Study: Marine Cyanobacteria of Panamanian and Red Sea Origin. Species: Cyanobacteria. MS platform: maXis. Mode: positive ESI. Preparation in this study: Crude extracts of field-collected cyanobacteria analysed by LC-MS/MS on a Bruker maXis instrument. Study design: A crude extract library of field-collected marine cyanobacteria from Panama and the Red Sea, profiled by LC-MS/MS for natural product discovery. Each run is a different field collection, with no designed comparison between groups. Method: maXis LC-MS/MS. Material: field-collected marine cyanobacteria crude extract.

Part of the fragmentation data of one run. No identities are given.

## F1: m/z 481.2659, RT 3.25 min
[247.0827,5],[253.1424,4],[255.1056,7],[293.1358,6],[307.1688,6],[419.1089,6],[444.0949,6],[481.2629,100]

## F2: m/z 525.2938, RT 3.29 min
[173.0958,5],[255.0385,6],[258.0679,5],[281.1337,5],[283.1039,3],[295.1559,6],[338.1877,5],[343.0923,4],[388.7403,6],[394.0045,5],[435.6562,6],[523.3126,4],[525.2876,100]

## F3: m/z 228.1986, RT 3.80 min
[53.9213,2],[78.8858,2],[95.0856,3],[96.0887,2],[98.0967,2],[109.1010,4],[112.1136,3],[126.1287,8],[127.1300,2],[161.0593,2],[165.1612,2],[169.0872,3],[182.1915,48],[183.1931,10],[193.1588,3],[210.1784,2],[226.1559,2],[228.1971,100]

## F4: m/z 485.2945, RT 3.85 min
[231.0932,49],[249.1053,59],[295.2102,55],[319.2324,55],[337.2590,54],[365.1544,47],[393.2189,48],[409.2122,46],[412.2835,67],[413.2747,100],[430.2950,63],[431.2862,44],[448.2270,46],[466.3173,98],[467.3129,55],[468.3600,56],[483.2130,66],[483.2537,52]

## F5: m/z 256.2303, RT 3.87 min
[102.0552,10],[111.0846,4],[116.0702,8],[119.0844,2],[148.0544,4],[154.1584,6],[161.0962,4],[179.1043,2],[180.1159,3],[197.0837,3],[203.0642,2],[210.2207,14],[211.2323,4],[213.0764,3],[254.1795,7],[256.2272,100]

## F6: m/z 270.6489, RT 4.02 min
[95.0872,23],[105.0709,35],[119.0854,22],[123.0505,21],[151.0490,19],[168.0902,21],[169.0844,22],[194.1397,24],[197.1272,23],[235.1331,28],[238.7286,23],[239.0145,24],[244.1308,42],[253.1384,40],[254.2449,38],[255.7597,22],[262.1419,100],[269.1356,34]

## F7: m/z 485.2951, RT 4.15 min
[137.0947,15],[147.1169,18],[227.1451,17],[250.1424,18],[319.2428,18],[323.2191,16],[337.2525,53],[338.2525,20],[412.2858,100],[413.2751,34],[430.2917,34],[448.3054,25],[449.3103,17],[466.3184,47],[467.3166,30],[470.2900,26],[471.2862,22],[476.2917,16]

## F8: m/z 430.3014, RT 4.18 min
[107.0859,17],[153.0493,12],[158.0814,11],[189.1291,10],[199.1463,14],[213.1597,11],[214.1660,13],[227.1470,21],[228.1461,12],[277.2008,11],[319.2413,18],[320.2504,13],[337.2527,46],[338.2574,12],[412.2846,100],[412.3517,14],[413.2898,53],[414.2950,14]

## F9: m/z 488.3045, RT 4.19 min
[209.1305,3],[213.1651,2],[337.2509,5],[338.2539,2],[412.2851,6],[413.2735,7],[414.2725,3],[430.2945,8],[431.2942,5],[449.3064,2],[466.3194,3],[470.2890,7],[471.2916,3],[485.2908,6],[485.7890,5],[486.2510,5],[486.2977,4],[488.2986,100]

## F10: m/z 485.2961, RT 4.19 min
[199.1470,13],[209.1329,16],[213.1652,23],[227.1438,30],[319.2418,43],[337.2517,32],[338.2551,21],[412.2847,100],[413.2810,31],[430.2950,62],[431.2982,27],[448.3061,46],[449.3102,23],[466.3169,75],[467.3199,34],[470.2875,13],[471.2941,15],[485.2890,97]

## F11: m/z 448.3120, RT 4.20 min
[159.1174,7],[161.1291,7],[173.1263,9],[183.1172,8],[197.1291,11],[209.1348,9],[223.1467,8],[225.1682,8],[227.1428,9],[249.1150,7],[293.2334,8],[337.2484,16],[337.2994,8],[338.2570,11],[412.2834,100],[413.2877,18],[430.2935,37],[431.3017,10]

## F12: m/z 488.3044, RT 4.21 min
[172.1249,2],[327.1534,2],[337.2676,3],[412.2841,11],[413.2682,8],[430.2981,4],[431.3037,3],[448.3033,3],[449.2726,2],[452.2867,2],[468.2486,3],[470.2871,4],[471.2924,2],[485.2906,4],[485.7973,3],[486.0554,3],[486.2587,2],[488.2987,100]

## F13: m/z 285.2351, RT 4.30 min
[105.0698,21],[106.0733,5],[107.0854,8],[123.0861,6],[151.0777,6],[170.0861,7],[179.1543,6],[215.1534,9],[283.1534,9],[285.2322,100]

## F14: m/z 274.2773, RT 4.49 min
[105.0693,9],[106.0798,4],[110.0986,5],[116.0695,5],[119.0901,4],[127.0064,6],[128.0562,4],[133.1002,6],[145.0639,6],[147.1240,4],[159.1233,4],[196.1140,4],[198.1382,6],[225.0801,6],[254.2099,6],[255.1683,5],[272.2628,11],[274.2737,100]

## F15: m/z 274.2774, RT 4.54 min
[106.0826,100],[111.0829,77],[116.0741,71],[201.1658,84],[207.1109,57],[226.2224,56],[272.2493,60]

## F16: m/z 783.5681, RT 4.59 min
[406.1241,5],[431.2219,3],[671.4260,6],[705.3022,4],[783.5601,100]

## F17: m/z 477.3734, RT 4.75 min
[112.0746,11],[115.0921,6],[116.0701,37],[119.0832,10],[158.0823,25],[161.1342,7],[173.1243,8],[234.1293,6],[265.0438,6],[266.9672,7],[343.1868,6],[377.1231,6],[418.2901,20],[420.3170,9],[432.1617,7],[452.2150,7],[475.2659,7],[477.3676,100]

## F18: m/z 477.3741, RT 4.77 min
[105.0689,6],[107.0842,6],[112.0730,6],[116.0709,14],[119.0853,6],[121.1016,5],[157.0711,5],[158.0792,13],[175.1462,5],[271.0514,4],[312.8595,4],[318.3029,5],[400.2882,4],[402.3005,4],[418.2959,4],[420.3141,5],[475.3648,5],[477.3692,100]

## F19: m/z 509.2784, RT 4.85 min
[115.0827,51],[139.0717,66],[157.0187,74],[185.0406,89],[257.1945,51],[320.3328,72],[326.1419,48],[370.1789,72],[385.1368,68],[448.2948,67],[506.2620,100],[507.2666,67],[507.3058,45]

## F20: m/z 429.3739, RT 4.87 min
[109.0974,19],[116.0698,100],[117.0730,20],[119.0889,18],[133.0732,11],[156.0386,14],[158.0814,75],[161.1017,11],[229.1205,15],[280.2672,12],[352.2854,50],[370.2905,33],[371.2959,31],[412.1026,14],[414.3382,12],[415.2536,14],[426.3542,14],[427.3350,15]

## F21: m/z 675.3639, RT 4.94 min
[109.1042,57],[129.0860,64],[137.0586,87],[143.0899,65],[211.1322,59],[220.9429,54],[255.1066,100],[287.1777,76],[291.1276,61],[303.7560,59],[347.1009,54],[413.2567,46],[427.1961,60],[497.0871,68],[513.3008,95],[539.2070,64],[565.8799,58],[615.7271,66]

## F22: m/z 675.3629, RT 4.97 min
[145.0497,9],[184.1652,7],[230.1148,10],[263.1275,11],[267.0065,8],[268.0963,7],[293.1944,7],[327.1677,8],[353.2685,10],[383.2659,9],[437.1940,14],[513.3022,36],[553.5292,8],[612.4200,8],[660.3698,9],[661.1264,10],[672.8505,8],[675.3562,100]

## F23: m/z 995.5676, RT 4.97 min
[509.2728,100],[510.2749,41],[511.2755,10],[723.3576,3],[993.2119,3]

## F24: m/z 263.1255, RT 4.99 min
[112.9935,6],[131.0014,8],[135.1180,7],[147.0315,9],[149.0121,11],[149.1278,4],[152.9816,4],[156.0368,11],[157.0413,6],[182.0967,10],[187.9878,5],[191.1010,9],[203.0191,7],[211.9697,6],[217.0388,7],[227.0235,4],[254.1175,5],[263.1234,100]

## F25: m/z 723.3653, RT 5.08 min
[165.0003,1],[237.0571,2],[289.1378,6],[293.0555,2],[341.1738,2],[347.0983,2],[370.1647,4],[371.6798,2],[395.7513,2],[400.2495,2],[425.1876,2],[437.1974,3],[561.3045,15],[562.3068,6],[720.3527,2],[720.8521,3],[721.3652,3],[723.3563,100]

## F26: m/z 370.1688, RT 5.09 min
[123.0440,5],[131.0013,10],[132.0059,6],[145.0593,5],[156.0350,8],[158.9975,16],[170.9973,6],[191.0239,6],[199.1071,5],[201.0070,7],[223.0514,5],[237.0571,5],[289.1403,8],[293.0521,13],[309.0459,6],[311.0626,6],[352.2862,5],[370.1649,100]

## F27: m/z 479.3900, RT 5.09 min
[107.0935,4],[116.0702,10],[120.0903,6],[145.0953,4],[147.1159,3],[158.0789,9],[175.1427,6],[277.1096,4],[284.2129,4],[307.1520,4],[369.6989,4],[370.1635,7],[402.3002,3],[418.3614,3],[420.3090,7],[477.3080,5],[477.3498,3],[479.3847,100]

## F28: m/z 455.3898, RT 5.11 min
[95.0826,3],[109.1008,4],[112.0746,3],[114.0552,4],[116.0702,18],[117.0836,2],[123.1186,3],[134.0797,2],[158.0817,8],[159.0866,3],[332.2920,2],[352.3138,2],[371.1740,2],[378.3023,5],[379.3008,3],[396.3119,6],[397.3200,2],[455.3862,100]

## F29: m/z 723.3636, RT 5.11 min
[146.0191,3],[228.0533,2],[286.2214,2],[289.1391,4],[324.2284,3],[335.1480,3],[335.1801,3],[347.0912,2],[437.1933,3],[467.0703,3],[561.2988,23],[562.3086,8],[640.3121,2],[715.3358,2],[720.3465,3],[720.8425,3],[721.2758,3],[723.3546,100]

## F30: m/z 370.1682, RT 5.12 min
[131.0025,11],[140.0706,9],[147.0325,8],[149.0135,11],[156.0373,20],[171.0927,7],[208.1149,7],[221.0468,7],[227.0174,7],[227.0540,7],[228.0560,10],[233.0294,11],[289.1385,30],[293.0612,10],[341.1796,12],[346.6667,10],[353.6856,7],[370.1656,100]

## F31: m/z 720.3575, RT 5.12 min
[75.9582,43],[175.1401,53],[211.1598,41],[226.1648,41],[243.2086,40],[285.2205,100],[289.1352,37],[325.1064,57],[327.1695,49],[370.1617,42],[370.6680,39],[377.2622,30],[391.1438,46],[437.2036,34],[562.3096,35],[717.4916,49],[718.3229,41],[718.4043,51]

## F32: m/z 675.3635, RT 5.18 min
[116.0813,2],[147.0299,2],[237.0628,2],[256.1319,2],[263.2401,4],[265.1438,3],[266.1295,2],[337.6643,2],[341.1463,2],[346.1685,7],[347.0983,3],[513.3024,22],[514.3047,7],[515.3116,2],[659.7917,2],[672.3343,4],[672.8453,2],[675.3552,100]

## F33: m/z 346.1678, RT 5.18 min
[110.0298,8],[131.0012,10],[147.0308,5],[149.0107,6],[151.0163,8],[156.0345,7],[161.0100,6],[161.0565,7],[169.0222,7],[177.0347,7],[183.0386,7],[201.0114,7],[219.0175,5],[233.0351,10],[241.0912,8],[265.1317,7],[311.0672,15],[346.1643,100]

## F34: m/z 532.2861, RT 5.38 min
[133.1049,33],[156.0358,36],[161.9462,32],[173.1532,34],[195.1011,30],[241.1902,27],[259.2047,82],[276.1303,33],[293.0512,46],[348.0451,32],[349.2408,33],[351.2556,100],[354.3362,38],[359.2621,28],[371.1721,33],[374.7671,38],[530.3160,26],[532.2787,39]

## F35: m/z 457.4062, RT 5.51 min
[96.0866,22],[112.0796,22],[116.0706,91],[158.0824,42],[171.1258,16],[208.1073,16],[225.1100,17],[236.1490,81],[266.2822,17],[283.2846,18],[373.1393,20],[380.3159,41],[381.3157,18],[396.3446,19],[398.3224,37],[399.3370,20],[455.2672,17],[455.3796,100]

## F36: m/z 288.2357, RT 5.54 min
[91.0552,10],[103.0513,8],[109.0994,14],[117.0697,95],[119.0865,20],[126.9998,7],[131.0004,11],[131.0842,26],[131.9762,7],[132.0896,10],[133.1012,9],[142.1233,8],[173.1318,15],[175.1466,19],[184.1729,17],[253.1174,7],[282.1312,7],[288.2318,100]

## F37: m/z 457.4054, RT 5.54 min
[116.0696,39],[121.1015,40],[158.0832,54],[236.1512,42],[263.1440,22],[264.9825,25],[380.3171,22],[381.3304,18],[397.3126,21],[398.3243,69],[413.2627,17],[455.3816,100]

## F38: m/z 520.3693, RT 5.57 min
[121.1028,30],[144.1016,29],[145.0980,30],[189.0039,26],[204.9788,34],[236.1457,100],[237.1573,64],[245.2212,32],[263.2386,38],[264.2421,49],[274.1808,36],[285.2200,26],[355.2881,26],[359.1786,38],[359.2699,45],[502.3733,59],[517.3068,24],[518.3163,39]

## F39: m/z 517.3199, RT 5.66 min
[100.1106,10],[105.0659,9],[121.1019,13],[144.1008,9],[147.1159,11],[150.0210,12],[162.1074,11],[177.1673,13],[236.1474,60],[236.1749,15],[341.2061,10],[342.1828,11],[347.1815,12],[401.2331,15],[499.3026,20],[500.2978,14],[515.2841,20],[517.3135,100]

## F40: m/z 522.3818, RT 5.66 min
[144.0454,6],[144.0991,7],[163.1180,6],[184.0737,8],[201.1601,6],[236.1478,25],[258.1062,9],[285.2144,6],[374.7213,9],[489.4062,10],[498.4962,7],[520.3158,13],[520.3602,100],[522.3761,22]

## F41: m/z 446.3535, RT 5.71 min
[96.0866,4],[105.0677,4],[122.9842,4],[127.9405,4],[144.0979,10],[147.1119,5],[151.1507,4],[218.1390,4],[236.1502,76],[237.1522,14],[284.0816,4],[285.2434,4],[289.1387,4],[384.3503,5],[428.3328,9],[443.3815,11],[444.3822,4],[446.3473,100]

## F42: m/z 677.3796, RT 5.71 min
[125.0973,5],[141.9903,5],[203.0512,4],[303.0973,5],[332.2853,7],[347.0957,6],[421.1313,6],[515.3155,8],[516.3181,11],[636.8832,5],[674.8488,3],[675.3632,4],[675.4341,4],[677.3717,100]

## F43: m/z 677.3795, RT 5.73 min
[182.9982,5],[259.0748,4],[266.1422,3],[291.1930,4],[347.1656,4],[365.0971,5],[391.2947,3],[413.2597,3],[421.1284,3],[505.2338,4],[515.3171,19],[516.3176,16],[517.3221,4],[659.2684,3],[674.8534,5],[677.3716,100]

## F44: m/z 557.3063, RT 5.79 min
[95.0863,7],[109.1013,10],[127.0449,6],[145.1006,6],[159.1217,7],[161.0969,6],[221.2292,9],[239.2370,40],[267.2232,11],[275.2588,8],[285.2153,7],[313.2725,100],[314.2772,42],[331.2844,54],[332.2846,22],[377.2707,11],[540.2993,12],[555.3435,6]

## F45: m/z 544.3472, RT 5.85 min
[104.1083,7],[105.9973,6],[125.0018,13],[162.1163,4],[166.0696,4],[184.0722,100],[185.0783,9],[191.0676,7],[262.1764,6],[357.1982,7],[439.2775,7],[455.2863,6],[514.8276,7],[526.3313,8],[541.3163,5],[542.4346,6],[544.3396,68]

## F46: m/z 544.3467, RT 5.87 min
[104.1065,39],[105.1081,5],[124.9977,11],[156.0382,6],[166.0626,6],[181.0223,5],[184.0751,100],[185.0270,5],[185.0781,16],[202.0050,4],[317.3213,6],[353.4120,6],[361.2684,4],[367.6896,6],[455.2707,7],[527.3375,7],[542.3538,6],[542.4531,6]

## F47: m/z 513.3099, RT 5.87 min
[131.0842,13],[145.1009,7],[159.0856,6],[412.2228,8],[413.2762,7],[414.2627,6],[423.2668,11],[511.2815,6],[513.3046,100]

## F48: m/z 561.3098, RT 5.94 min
[104.1066,32],[111.1131,9],[132.1019,9],[134.0980,6],[192.9915,6],[209.0443,5],[238.0759,6],[239.2375,21],[257.2449,7],[258.2478,6],[259.0783,6],[284.2079,5],[313.2751,16],[314.2782,12],[331.2912,6],[332.2880,12],[390.2433,6],[561.3021,100]

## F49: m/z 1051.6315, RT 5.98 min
[353.2750,5],[513.3044,51],[514.3014,10],[515.3075,8],[561.3062,100],[562.3069,46],[563.3040,18],[595.2545,11],[596.2362,5]

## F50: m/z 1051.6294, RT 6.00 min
[431.2838,5],[512.7053,6],[513.3073,32],[514.3094,19],[515.3054,6],[518.3470,5],[561.3027,100],[562.3069,35],[563.3113,10],[595.2526,3],[1025.8683,5]

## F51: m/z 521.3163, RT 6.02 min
[100.1101,42],[105.0731,63],[107.0838,39],[109.1016,43],[131.0955,60],[136.0555,58],[144.0979,89],[158.0819,55],[173.1318,42],[201.0809,100],[223.1565,55],[236.1496,88],[237.1543,46],[265.2578,41],[339.2886,55],[457.3964,75],[474.2573,55],[518.3439,74]

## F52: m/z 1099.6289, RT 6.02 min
[501.2762,3],[539.2990,3],[561.3013,100],[562.3054,33],[562.4025,2],[563.3047,11],[564.3026,4],[810.8923,3]

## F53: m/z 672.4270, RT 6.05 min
[163.0592,18],[239.2327,30],[266.1485,14],[266.7138,21],[313.2798,22],[331.2869,100],[332.2825,22],[338.6591,16],[347.0973,17],[347.1749,35],[347.6777,25],[348.1779,29],[348.2157,20],[515.3206,66],[516.3348,22],[662.1284,18],[669.4180,34],[670.4216,16]

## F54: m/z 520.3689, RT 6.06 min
[109.0983,3],[121.0993,5],[133.1011,7],[136.9342,5],[140.0633,5],[144.1019,11],[215.0208,5],[218.1500,4],[236.1498,18],[237.1505,6],[339.2855,5],[347.6743,9],[357.2941,6],[415.2901,3],[431.2769,6],[518.3391,5],[520.3612,100]

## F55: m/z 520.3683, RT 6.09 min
[218.1339,7],[236.1484,8],[263.2275,7],[518.3687,5],[520.3623,100]

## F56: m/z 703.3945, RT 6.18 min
[163.0581,3],[174.1388,5],[234.0385,5],[289.2505,7],[293.1730,4],[360.1764,5],[363.2128,3],[366.9994,5],[525.3541,3],[541.3370,27],[542.3358,5],[595.2534,4],[641.6415,5],[700.8765,5],[703.3885,100]

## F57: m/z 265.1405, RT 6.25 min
[97.0289,7],[97.1023,5],[109.0267,5],[110.0132,8],[112.9940,7],[131.0015,17],[135.1187,5],[137.1017,5],[143.0090,6],[149.0115,7],[156.0359,14],[173.0160,8],[201.0119,5],[217.0437,8],[219.2131,4],[233.0252,5],[244.1118,5],[265.1377,100]

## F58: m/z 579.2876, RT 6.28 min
[116.0729,15],[248.9995,15],[299.6831,15],[353.2680,59],[354.2686,22],[357.3022,11],[417.3593,15],[513.3019,10],[559.3689,15],[561.2623,12],[576.4223,12],[577.3022,12],[577.3915,30],[577.4240,22],[579.2811,100]

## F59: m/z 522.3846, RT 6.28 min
[100.1148,7],[119.0849,5],[133.1004,11],[145.1048,11],[236.1544,24],[237.1552,5],[248.2461,5],[265.2498,7],[266.2517,27],[339.2859,5],[357.3026,5],[358.3078,5],[361.3226,7],[457.3970,5],[504.3767,9],[520.2850,6],[520.3624,5],[522.3800,100]

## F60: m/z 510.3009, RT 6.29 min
[177.1699,31],[215.8382,26],[237.2209,28],[252.1248,25],[279.1494,26],[329.2676,100],[330.2778,34],[360.1894,26],[413.2794,18],[426.9783,25],[508.3417,28],[508.3936,25],[510.3037,36]
